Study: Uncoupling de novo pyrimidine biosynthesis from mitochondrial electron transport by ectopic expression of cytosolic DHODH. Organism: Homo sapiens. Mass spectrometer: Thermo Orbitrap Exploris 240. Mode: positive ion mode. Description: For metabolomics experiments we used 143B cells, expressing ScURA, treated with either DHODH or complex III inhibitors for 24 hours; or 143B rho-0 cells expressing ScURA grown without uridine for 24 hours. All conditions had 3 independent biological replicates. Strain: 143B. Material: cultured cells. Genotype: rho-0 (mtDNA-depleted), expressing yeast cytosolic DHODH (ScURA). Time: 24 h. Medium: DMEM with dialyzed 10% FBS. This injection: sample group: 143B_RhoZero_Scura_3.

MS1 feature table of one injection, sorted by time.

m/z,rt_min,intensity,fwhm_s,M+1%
378.133,6.07,9.5e4,9,-
164.092,6.07,8.4e4,46,-
351.991,6.07,8.4e4,20,-
82.945,6.07,7.5e4,26,-
319.114,6.07,6.8e4,6,-
212.089,6.09,2.3e5,14,-
284.099,6.09,2.1e5,10,-
130.050,6.09,7.6e4,24,-
181.999,6.09,7.1e4,16,-
262.144,6.09,6.3e4,32,-
85.076,6.09,6.3e4,10,-
194.048,6.10,6.6e5,13,9
189.123,6.10,5.8e5,13,12
142.948,6.10,1.6e5,24,-
241.118,6.12,3.7e5,9,10
327.192,6.12,2.3e5,8,-
166.086,6.12,1.6e5,16,-
220.118,6.12,1.5e5,4,-
164.930,6.12,1.1e5,11,-
242.115,6.12,7.2e4,8,-
338.342,6.12,6.5e4,28,-
219.098,6.12,6.5e4,14,-
290.002,6.12,6.1e4,20,-
195.123,6.14,5.5e5,11,-
273.181,6.14,3.9e5,7,14
199.071,6.14,2.3e5,9,-
261.145,6.14,8.4e4,11,-
179.041,6.15,7.3e5,9,-
182.073,6.15,1.4e5,9,-
212.086,6.15,1.3e5,7,-
341.962,6.15,6.3e4,22,-
182.075,6.18,3.8e5,15,-
364.117,6.18,3.6e5,8,-
479.094,6.18,7.5e4,5,-
177.043,6.20,9.3e5,7,-
147.044,6.20,8.8e5,6,-
220.935,6.20,1.4e5,25,-
786.165,6.20,1.0e5,11,-
457.112,6.20,9.1e4,9,-
808.147,6.20,6.9e4,9,-
420.213,6.20,6.6e4,17,-
215.094,6.21,1.5e5,32,-
437.133,6.21,1.5e5,14,-
346.004,6.21,1.2e5,20,-
549.062,6.21,6.6e4,6,-
179.040,6.23,1.1e6,5,-
224.059,6.23,3.7e5,17,-
284.004,6.23,1.7e5,20,-
150.058,6.23,1.4e5,15,-
663.454,6.23,7.1e4,11,-
311.160,6.23,6.9e4,15,-
185.117,6.23,6.2e4,25,-
204.063,6.24,5.2e5,16,11
243.134,6.24,1.7e5,8,-
363.155,6.24,1.2e5,15,-
186.076,6.24,9.8e4,23,-
165.050,6.24,7.9e4,9,-
120.053,6.24,7.4e4,15,-
393.169,6.24,6.8e4,13,-
182.085,6.26,5.0e5,7,-
198.953,6.26,1.7e5,36,-
182.089,6.26,1.1e5,21,-
242.102,6.26,1.1e5,8,-
385.137,6.26,1.0e5,13,-
260.197,6.26,7.9e4,10,-
356.192,6.26,7.2e4,10,-
183.102,6.26,6.2e4,61,-
242.019,6.27,1.1e5,17,-
193.134,6.27,9.9e4,20,-
343.234,6.27,8.8e4,10,-
206.081,6.27,8.6e4,19,-
344.134,6.27,6.6e4,9,-
118.123,6.27,6.3e4,13,-
429.101,6.29,2.8e5,15,-
226.926,6.29,1.1e5,13,-
196.060,6.29,6.4e4,16,-
222.112,6.29,6.0e4,78,-
333.169,6.31,8.7e5,10,14
487.060,6.31,1.0e5,15,-
168.069,6.31,9.9e4,35,-
203.052,6.31,9.7e4,11,-
251.141,6.31,8.0e4,8,-
199.108,6.31,7.8e4,20,-
286.001,6.31,6.2e4,19,-
183.078,6.32,2.7e5,17,-
198.089,6.32,2.1e5,6,-
230.113,6.32,1.7e5,11,-
183.996,6.32,7.0e4,34,-
121.065,6.32,6.1e4,16,-
119.049,6.34,6.3e5,18,-
137.079,6.34,3.2e5,16,-
79.452,6.34,1.8e5,9,-
180.087,6.34,1.3e5,8,-
194.045,6.34,1.1e5,7,-
182.091,6.34,1.1e5,9,-
274.092,6.34,1.1e5,8,-
182.070,6.34,1.0e5,9,-
209.138,6.34,8.7e4,22,-
95.049,6.34,7.9e4,18,-
122.086,6.34,7.0e4,8,-
166.058,6.35,1.1e6,7,6
237.108,6.35,4.3e5,8,-
271.129,6.35,2.0e5,10,-
223.108,6.35,1.7e5,17,-
114.055,6.35,1.7e5,9,-
124.047,6.35,1.3e5,16,-
222.097,6.35,1.0e5,8,-
226.927,6.35,9.6e4,15,-
182.115,6.35,7.0e4,12,-
430.104,6.35,6.7e4,15,-
132.065,6.37,6.6e5,8,-
146.118,6.37,3.3e5,12,-
182.088,6.37,2.7e5,19,-
148.047,6.37,1.3e5,18,-
107.049,6.37,1.0e5,18,-
165.050,6.37,9.8e4,8,-
243.109,6.37,6.1e4,8,-
182.077,6.38,3.8e5,4,-
213.095,6.38,2.9e5,31,-
79.230,6.38,2.8e5,10,-
79.008,6.38,2.5e5,10,-
91.054,6.38,1.1e5,16,-
443.058,6.38,1.0e5,15,-
722.017,6.38,6.6e4,28,-
212.089,6.40,2.7e5,27,-
212.090,6.40,2.6e5,9,-
79.452,6.40,2.5e5,4,-
337.051,6.40,1.4e5,18,-
366.133,6.40,8.7e4,15,-
88.064,6.40,6.7e4,18,-
215.103,6.40,6.0e4,9,-
210.196,6.42,6.1e4,33,-
249.108,6.43,1.8e5,7,-
85.076,6.45,6.2e4,20,-
158.081,6.45,6.1e4,67,-
247.129,6.46,3.7e5,9,-
873.075,6.46,1.1e5,22,-
310.550,6.46,9.3e4,16,-
876.071,6.46,8.7e4,25,-
163.071,6.46,7.7e4,10,-
452.045,6.46,6.6e4,15,-
212.102,6.48,1.7e5,15,-
149.027,6.48,1.1e5,7,-
872.077,6.49,9.5e4,20,-
422.548,6.49,6.2e4,12,-
553.059,6.51,5.7e5,19,-
204.087,6.51,2.0e5,30,-
556.054,6.51,2.0e5,17,50
364.552,6.51,1.5e5,10,-
473.554,6.51,7.4e4,18,-
185.128,6.51,6.5e4,64,-
397.045,6.51,6.4e4,18,-
554.556,6.51,6.4e4,11,-
363.553,6.51,6.0e4,15,-
395.048,6.52,2.3e5,13,-
365.550,6.52,1.1e5,14,-
472.555,6.52,9.3e4,9,-
213.016,6.52,7.4e4,7,-
180.038,6.52,6.6e4,10,-
721.055,6.54,6.0e5,21,-
551.062,6.54,4.1e5,15,-
497.060,6.54,2.9e5,18,11
419.552,6.54,2.8e5,16,-
420.551,6.54,1.9e5,15,-
662.061,6.54,1.7e5,16,-
874.074,6.54,1.4e5,13,78
656.070,6.54,1.4e5,19,-
603.066,6.54,1.3e5,16,-
286.044,6.54,6.9e4,19,-
553.558,6.54,6.2e4,11,-
446.054,6.55,1.1e6,18,27
181.038,6.55,9.6e5,18,-
552.060,6.55,5.6e5,15,-
79.230,6.55,4.5e5,13,-
79.008,6.55,3.8e5,13,-
79.452,6.55,3.7e5,12,-
344.041,6.55,3.6e5,20,-
442.060,6.55,2.9e5,17,-
339.048,6.55,2.7e5,16,-
501.054,6.55,2.7e5,18,-
550.063,6.55,2.5e5,15,-
658.067,6.55,2.3e5,17,-
78.786,6.55,1.9e5,17,-
715.049,6.55,1.8e5,7,-
311.549,6.55,1.6e5,13,-
503.051,6.55,1.4e5,17,-
230.047,6.55,1.3e5,18,-
421.549,6.55,1.2e5,13,-
549.065,6.55,9.5e4,15,-
313.546,6.55,8.8e4,13,-
371.113,6.55,8.7e4,16,-
98.984,6.55,6.3e4,7,-
707.076,6.57,9.8e5,20,7
444.057,6.57,8.3e5,19,43
393.051,6.57,4.2e5,16,-
499.057,6.57,3.8e5,18,-
418.554,6.57,2.9e5,20,-
660.064,6.57,2.7e5,18,-
605.063,6.57,2.6e5,18,-
450.048,6.57,2.4e5,17,-
